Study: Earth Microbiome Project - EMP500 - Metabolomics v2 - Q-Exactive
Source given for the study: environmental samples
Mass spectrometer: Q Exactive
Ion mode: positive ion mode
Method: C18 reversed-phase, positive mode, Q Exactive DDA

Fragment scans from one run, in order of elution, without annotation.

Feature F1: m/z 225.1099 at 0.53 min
53.9985 4
58.0655 5
141.0657 7
169.0609 6
179.1181 6
225.1079 100

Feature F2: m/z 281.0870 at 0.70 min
53.9824 6
54.0128 5
70.0653 14
136.0754 9
218.1621 6
263.0759 8
281.0858 100

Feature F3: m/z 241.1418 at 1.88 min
62.0291 5
177.1388 9
223.1440 16
241.1404 100

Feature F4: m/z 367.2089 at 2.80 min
70.0655 3
198.0457 2
251.1254 4
328.6826 2
349.1607 3
349.1988 3
367.2096 100

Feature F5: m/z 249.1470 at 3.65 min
105.0698 7
145.1011 8
163.1116 7
185.1324 9
189.1275 10
191.1062 9
203.1434 8
219.0810 9
231.1386 10
249.1465 100

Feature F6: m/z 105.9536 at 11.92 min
60.9868 7
64.9275 53
78.9971 16
96.0524 1
97.0075 100
99.0032 8
100.9990 1
105.9535 1

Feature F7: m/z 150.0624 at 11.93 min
67.9352 70
68.9430 11
105.0334 17
106.0367 64
118.9431 10
126.9718 41
140.9511 39
144.9824 32
146.9742 14
150.0631 100

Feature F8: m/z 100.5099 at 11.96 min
57.9352 33
58.9431 12
59.0608 6
59.9307 100
72.9373 14
75.9455 16
89.0019 21
90.9476 8
93.9559 14
98.0072 12

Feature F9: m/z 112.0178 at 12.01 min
70.9421 100
71.9297 1
71.9405 4
72.9374 1
88.0043 3
88.9524 54
89.0020 30
97.0096 1
98.0072 15
106.9629 13

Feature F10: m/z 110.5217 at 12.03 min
72.9373 6
77.9988 17
87.0040 100
88.0041 14
90.9476 5
96.0092 5
97.0094 4
108.9582 2

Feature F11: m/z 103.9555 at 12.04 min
58.0655 2
60.9868 5
62.9294 40
78.9972 15
97.0076 100
99.0032 6

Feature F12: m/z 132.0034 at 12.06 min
62.9294 15
72.9374 100
88.0042 26
90.9032 22
90.9477 60
97.0094 16
99.0032 21
108.9582 16
113.9636 62
122.0191 38

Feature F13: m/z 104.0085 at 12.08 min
58.0656 1
60.9869 6
62.9294 25
78.9972 15
97.0076 100
99.0032 6

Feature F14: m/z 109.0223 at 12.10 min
51.9405 2
67.9352 100
68.9353 2
68.9430 4
72.9373 4
85.9454 5
86.0064 12
87.0040 16
90.9476 3
103.9559 3

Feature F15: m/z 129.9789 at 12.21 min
70.9421 13
71.9295 9
87.0041 100
88.9525 22
96.0094 9
97.0076 24
107.9503 11
111.9682 9
113.9636 26
125.9609 15

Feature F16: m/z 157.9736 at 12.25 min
55.9348 5
78.9972 8
97.0075 44
106.9919 40
111.9681 4
125.0025 100
129.9789 5
134.9718 4
135.9460 4
146.9615 4
